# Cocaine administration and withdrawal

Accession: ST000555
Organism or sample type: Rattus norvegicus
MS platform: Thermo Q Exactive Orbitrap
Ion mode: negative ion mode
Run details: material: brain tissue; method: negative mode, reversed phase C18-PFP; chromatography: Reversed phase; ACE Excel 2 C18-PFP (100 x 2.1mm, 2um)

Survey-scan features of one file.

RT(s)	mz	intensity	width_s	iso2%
174	993.9	7.3e3	2	-
174	756.6	7.3e3	2	-
174	178.2	7.3e3	2	-
174	944.0	7.2e3	3	-
174	561.7	6.8e3	3	-
174	893.6	6.7e3	3	-
174	956.8	6.6e3	7	-
174	757.7	6.5e3	2	-
174	799.2	5.8e3	3	-
174	589.1	5.5e3	3	-
175	783.3	2.7e4	3	-
175	583.1	1.5e4	3	-
175	213.1	8.4e3	2	-
175	585.3	7.2e3	5	-
175	982.9	7.0e3	5	-
175	945.7	6.8e3	3	-
175	959.2	6.1e3	3	-
175	906.1	5.8e3	3	-
175	900.1	4.2e4	2	16
175	559.1	1.1e4	3	-
175	908.9	1.1e4	1	-
175	920.0	9.3e3	2	-
175	816.2	8.1e3	3	-
175	628.2	6.4e3	2	-
176	607.9	3.0e4	2	13
176	731.9	2.6e4	2	-
176	270.1	2.0e4	4	-
176	491.1	1.6e4	2	-
176	755.0	7.6e3	1	-
176	988.9	6.9e3	3	-
176	911.0	6.8e3	5	-
176	629.2	5.6e3	4	-
176	745.1	4.4e4	4	-
176	338.2	1.5e4	2	-
176	605.3	1.4e4	2	-
176	718.8	1.0e4	2	-
176	272.2	9.1e3	5	-
176	672.1	6.6e3	4	-
177	743.2	4.7e4	4	-
177	381.9	2.3e4	4	-
177	747.2	1.7e4	4	-
177	193.1	6.8e3	2	-
177	884.5	6.2e3	4	-
177	788.1	5.5e3	3	-
177	384.0	8.8e3	3	-
178	767.0	1.1e4	3	-
178	765.1	1.1e4	3	-
178	601.9	9.5e3	2	-
178	458.1	8.8e3	6	-
178	769.1	6.7e3	3	-
178	764.7	1.0e4	5	-
178	770.4	9.7e3	6	-
178	748.1	7.7e3	10	-
178	604.0	7.3e3	3	-
178	383.2	7.0e3	6	-
178	603.0	6.7e3	3	-
178	789.0	6.5e3	5	-
178	781.1	6.5e3	3	-
178	749.0	6.4e3	5	-
179	758.1	1.4e4	2	-
179	780.0	7.1e3	2	-
179	481.1	6.5e3	2	-
179	797.2	6.4e3	7	-
179	738.0	2.9e4	2	-
179	642.5	7.6e3	4	-
179	399.2	6.4e3	5	-
180	375.2	5.1e4	2	-
180	773.1	3.5e4	3	-
180	750.3	3.5e4	2	-
180	287.1	1.8e4	2	-
180	271.2	1.8e4	2	-
180	241.1	1.3e4	4	-
180	242.2	9.9e3	2	-
180	795.1	8.7e3	3	-
180	735.3	6.3e3	2	-
180	574.1	6.1e3	4	-
180	504.3	5.7e3	5	-
180	903.9	3.3e4	2	11
180	377.2	2.5e4	2	-
180	397.1	1.9e4	3	-
180	775.2	1.8e4	4	27
180	759.3	1.0e4	4	-
180	338.3	1.0e4	2	-
180	789.9	7.9e3	5	-
180	602.9	6.5e3	2	-
181	726.1	3.8e4	2	17
181	847.0	2.0e4	2	-
181	848.8	7.4e3	4	-
181	253.2	1.4e4	2	-
181	372.2	8.3e3	2	-
181	493.3	7.5e3	4	-
182	465.1	3.1e4	2	14
182	915.3	7.6e3	5	-
182	713.5	5.7e3	4	-
183	507.3	8.1e3	3	-
183	309.1	6.0e3	2	-
183	373.1	1.5e4	3	-
183	395.0	6.0e3	2	-
184	283.1	2.6e4	2	21
184	639.0	1.2e4	2	-
184	880.1	6.3e3	4	-
184	661.2	5.6e3	2	-
184	638.3	5.4e3	4	-
184	471.3	4.5e4	2	-
184	224.1	1.1e4	2	-
184	553.2	1.1e4	2	-
184	349.0	1.1e4	2	-
184	737.0	8.9e3	2	-
184	473.1	7.5e3	2	-
184	738.2	7.4e3	3	-
184	603.4	7.2e3	3	-
184	287.1	6.4e3	2	-
184	575.1	5.5e3	5	-
184	530.4	1.5e4	3	-
184	305.2	7.3e3	3	-
185	558.8	2.0e4	2	23
185	557.9	6.4e3	4	-
185	345.1	5.4e3	3	-
185	803.3	7.4e3	2	-
186	494.1	1.1e4	2	-
186	666.8	3.7e4	3	-
186	889.0	1.8e4	2	-
186	225.2	1.0e4	6	-
186	912.5	9.4e3	2	-
186	844.4	6.5e3	2	-
186	601.2	6.3e3	2	-
186	594.9	6.2e3	4	-
187	619.4	4.0e4	5	-
187	909.8	1.3e4	2	-
187	527.0	1.3e4	3	-
187	771.8	1.2e4	2	-
187	354.1	1.2e4	3	-
187	360.2	1.2e4	2	-
187	470.3	1.0e4	3	-
187	422.1	8.6e3	5	-
187	776.6	8.4e3	5	-
187	994.8	7.7e3	4	-
187	896.2	7.4e3	3	-
187	595.9	6.1e3	3	-
187	161.0	6.1e3	2	-
187	545.2	5.6e3	5	-
187	594.1	5.4e3	5	-
187	415.3	5.4e3	6	-
187	754.0	4.9e4	3	-
187	629.9	4.7e4	2	28
187	228.1	3.8e4	2	-
187	507.0	3.7e4	2	-
187	627.8	3.4e4	2	-
187	996.8	3.3e4	1	-
187	511.0	3.1e4	3	8
187	787.9	2.5e4	4	-
187	998.7	2.4e4	3	-
187	789.8	2.2e4	3	-
187	756.0	2.0e4	3	29
187	773.2	1.8e4	3	-
187	775.8	1.6e4	2	-
187	385.1	1.5e4	2	26
187	229.2	1.3e4	2	-
187	791.8	1.3e4	2	-
187	750.1	1.2e4	3	-
187	367.2	1.0e4	2	-
187	585.3	9.2e3	2	-
187	599.2	6.0e3	3	-
187	861.2	5.8e3	2	-
187	798.0	5.6e3	4	-
187	799.0	5.4e3	5	-
188	773.9	1.9e4	2	-
188	632.8	1.9e4	3	23
188	749.9	1.4e4	4	-
188	792.1	1.2e4	3	-
188	751.2	1.0e4	2	-
188	787.6	9.9e3	2	-
188	649.1	9.2e3	2	-
188	759.1	8.4e3	3	-
188	525.0	7.4e3	4	-
188	822.4	7.1e3	2	-
188	301.3	5.9e3	8	-
188	795.0	1.5e4	2	-
188	792.9	1.4e4	3	-
188	327.9	1.1e4	3	-
188	703.0	1.1e4	4	-
188	300.1	8.1e3	5	-
189	325.9	9.8e3	5	-
189	702.1	5.7e3	3	-
189	388.1	7.8e3	8	-
189	550.2	6.4e3	4	-
189	458.1	1.2e4	2	-
189	701.3	5.7e3	4	-
190	605.1	1.8e4	2	22
190	717.4	8.9e3	4	-
190	626.8	5.9e3	3	-
190	843.2	5.5e3	2	-
191	223.2	8.1e3	3	-
191	361.1	7.4e3	2	-
191	911.4	5.8e3	3	-
191	431.2	3.6e4	2	14
191	988.5	1.3e4	3	29
192	537.3	6.9e3	2	-
193	961.4	6.5e3	4	-
193	737.9	3.8e4	2	-
